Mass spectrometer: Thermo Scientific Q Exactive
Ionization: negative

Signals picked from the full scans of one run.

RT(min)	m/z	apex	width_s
1.06	161.936	1.2e5	6
1.06	142.925	1.1e5	5
1.08	143.916	9.9e4	5
1.08	134.895	3.5e4	4
1.10	91.022	3.2e5	2
1.10	204.942	3.2e4	4
1.11	158.941	5.0e4	5
1.12	524.111	1.4e5	3
1.13	598.130	2.1e5	4
1.13	735.120	9.4e4	4
1.13	865.502	7.7e4	4
1.13	600.110	7.1e4	2
1.14	507.085	1.9e5	6
1.14	672.150	1.7e5	3
1.14	457.226	1.2e5	6
1.14	621.110	1.1e5	3
1.15	250.145	3.3e5	7
1.15	607.095	3.3e5	5
1.15	507.030	2.9e5	6
1.15	415.306	2.8e5	6
1.15	543.082	2.4e5	4
1.15	671.107	2.2e5	5
1.15	221.155	2.2e5	10
1.15	581.050	1.9e5	5
1.15	455.191	1.9e5	8
1.15	433.140	1.8e5	5
1.15	410.222	1.7e5	7
1.15	236.096	1.3e5	9
1.15	848.535	1.2e5	3
1.15	523.062	1.2e5	3
1.15	445.085	1.2e5	6
1.15	602.089	1.1e5	3
1.15	92.022	1.1e5	5
1.15	463.096	1.1e5	5
1.16	167.020	3.2e5	5
1.16	436.273	3.2e5	6
1.16	389.077	2.1e5	5
1.16	431.032	2.0e5	5
1.16	293.179	1.7e5	4
1.16	479.070	1.7e5	3
1.16	697.570	1.5e5	6
1.16	413.291	1.5e5	6
1.16	451.306	1.4e5	5
1.16	505.052	1.1e5	4
1.16	344.174	1.0e5	6
1.16	557.098	9.9e4	3
1.16	803.560	9.3e4	3
1.16	428.290	7.4e4	3
1.16	613.112	7.3e4	2
1.17	74.991	2.5e5	6
1.17	413.272	2.0e5	6
1.17	279.163	1.7e5	7
1.17	655.421	1.7e5	6
1.17	653.301	1.5e5	3
1.17	669.163	1.5e5	2
1.17	672.137	1.5e5	4
1.17	528.070	1.5e5	4
1.17	205.160	1.3e5	7
1.17	467.244	1.3e5	5
1.17	493.085	1.3e5	3
1.17	449.043	1.2e5	5
1.17	475.224	1.2e5	3
1.17	426.291	1.1e5	3
1.17	317.072	9.9e4	3
1.17	404.150	8.1e4	5
1.17	435.045	7.5e4	2
1.18	357.014	2.6e5	6
1.18	117.929	2.2e5	10
1.18	309.174	2.0e5	4
1.18	415.288	1.6e5	6
1.18	319.231	1.3e5	3
1.18	456.182	9.2e4	3
1.18	509.010	8.3e4	3
1.18	260.122	8.2e4	5
1.19	864.576	2.3e5	4
1.19	417.594	1.9e5	7
1.19	443.247	1.7e5	6
1.19	243.070	1.7e5	3
1.19	639.501	1.5e5	3
1.19	299.081	1.5e5	5
1.19	866.591	1.4e5	3
1.19	451.022	9.9e4	2
1.19	429.073	8.6e4	3
1.19	435.009	6.7e4	3
1.20	427.287	3.3e5	7
1.20	343.170	3.3e5	7
1.20	405.286	2.3e5	3
1.20	466.302	2.2e5	4
1.20	417.048	2.0e5	5
1.20	432.221	2.0e5	2
1.20	305.049	1.9e5	6
1.20	242.056	1.8e5	6
1.20	816.576	1.5e5	3
1.20	723.595	1.2e5	6
1.20	685.543	1.1e5	5
1.20	445.353	8.8e4	6
1.20	150.989	6.6e4	4
1.21	420.297	2.9e5	7
1.21	375.025	2.7e5	6
1.21	273.127	1.8e5	3
